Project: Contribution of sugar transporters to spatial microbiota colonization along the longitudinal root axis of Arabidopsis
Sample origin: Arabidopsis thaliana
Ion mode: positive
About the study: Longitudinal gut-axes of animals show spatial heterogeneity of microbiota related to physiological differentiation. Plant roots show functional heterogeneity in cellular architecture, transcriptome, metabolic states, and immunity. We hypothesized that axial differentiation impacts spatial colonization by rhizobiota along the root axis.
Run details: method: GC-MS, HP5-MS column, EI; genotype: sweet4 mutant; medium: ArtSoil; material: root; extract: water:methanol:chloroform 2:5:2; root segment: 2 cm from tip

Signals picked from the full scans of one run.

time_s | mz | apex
519 | 93.0 | 2.9e3
519 | 161.9 | 2.7e3
519 | 295.0 | 2.4e3
519 | 359.0 | 2.1e3
520 | 239.0 | 1.7e4
520 | 145.0 | 1.6e4
520 | 120.0 | 1.3e4
520 | 176.0 | 9.0e3
520 | 161.0 | 8.9e3
520 | 387.2 | 8.1e3
520 | 224.1 | 6.9e3
520 | 159.0 | 4.3e3
520 | 252.0 | 3.6e3
520 | 281.0 | 2.2e3
520 | 312.0 | 2.2e3
520 | 171.0 | 1.9e3
520 | 187.0 | 1.8e3
520 | 297.1 | 9.9e3
520 | 237.0 | 5.4e3
520 | 311.1 | 3.1e3
522 | 224.1 | 3.2e3
522 | 217.1 | 2.7e3
522 | 238.0 | 2.4e3
523 | 286.1 | 3.0e3
523 | 146.1 | 7.5e3
523 | 144.0 | 3.4e3
524 | 71.1 | 9.9e3
524 | 129.0 | 8.7e3
524 | 85.1 | 8.2e3
524 | 101.0 | 7.7e3
524 | 116.0 | 4.6e3
524 | 173.1 | 1.8e4
525 | 155.0 | 8.2e3
525 | 162.9 | 3.3e3
525 | 136.9 | 3.2e3
525 | 181.0 | 1.0e4
525 | 171.0 | 6.8e3
525 | 164.9 | 1.9e3
526 | 198.0 | 2.3e3
527 | 211.1 | 5.8e3
527 | 68.0 | 3.0e3
527 | 83.0 | 2.6e3
527 | 265.0 | 2.1e3
527 | 112.1 | 2.4e3
528 | 183.0 | 1.3e4
528 | 341.0 | 2.4e3
529 | 231.0 | 7.6e3
530 | 136.0 | 1.3e4
530 | 106.0 | 8.7e3
530 | 195.0 | 2.1e3
531 | 173.0 | 2.2e3
532 | 129.0 | 2.5e3
532 | 146.1 | 4.3e3
532 | 158.1 | 1.8e4
532 | 117.0 | 1.0e4
532 | 219.1 | 6.7e3
532 | 218.0 | 4.2e3
532 | 132.0 | 3.3e3
532 | 210.9 | 1.8e3
533 | 100.0 | 3.1e3
534 | 102.1 | 4.5e3
535 | 142.1 | 1.4e4
536 | 341.0 | 2.0e3
536 | 160.1 | 1.8e3
536 | 84.0 | 3.4e3
536 | 156.1 | 3.0e3
536 | 85.1 | 6.3e3
536 | 141.1 | 1.9e3
540 | 117.0 | 6.2e3
540 | 112.0 | 2.1e3
541 | 256.0 | 2.1e3
541 | 86.0 | 1.1e4
541 | 246.0 | 2.2e3
541 | 276.1 | 7.5e3
541 | 100.0 | 6.9e3
541 | 66.9 | 1.8e3
542 | 250.1 | 3.2e3
542 | 87.0 | 2.3e3
542 | 133.0 | 1.3e4
542 | 173.1 | 1.2e4
542 | 249.1 | 9.1e3
542 | 61.0 | 4.0e3
542 | 113.0 | 3.8e3
542 | 262.1 | 3.2e3
542 | 143.0 | 2.6e3
542 | 101.0 | 2.3e3
542 | 203.0 | 2.1e3
542 | 129.0 | 1.3e4
542 | 116.0 | 9.1e3
542 | 72.1 | 7.2e3
542 | 218.1 | 6.6e3
542 | 115.0 | 4.3e3
542 | 145.0 | 3.3e3
543 | 183.0 | 4.1e3
543 | 156.1 | 3.4e3
543 | 217.0 | 2.6e3
543 | 111.0 | 2.0e3
545 | 98.0 | 2.1e3
546 | 429.1 | 1.7e4
546 | 325.0 | 7.6e3
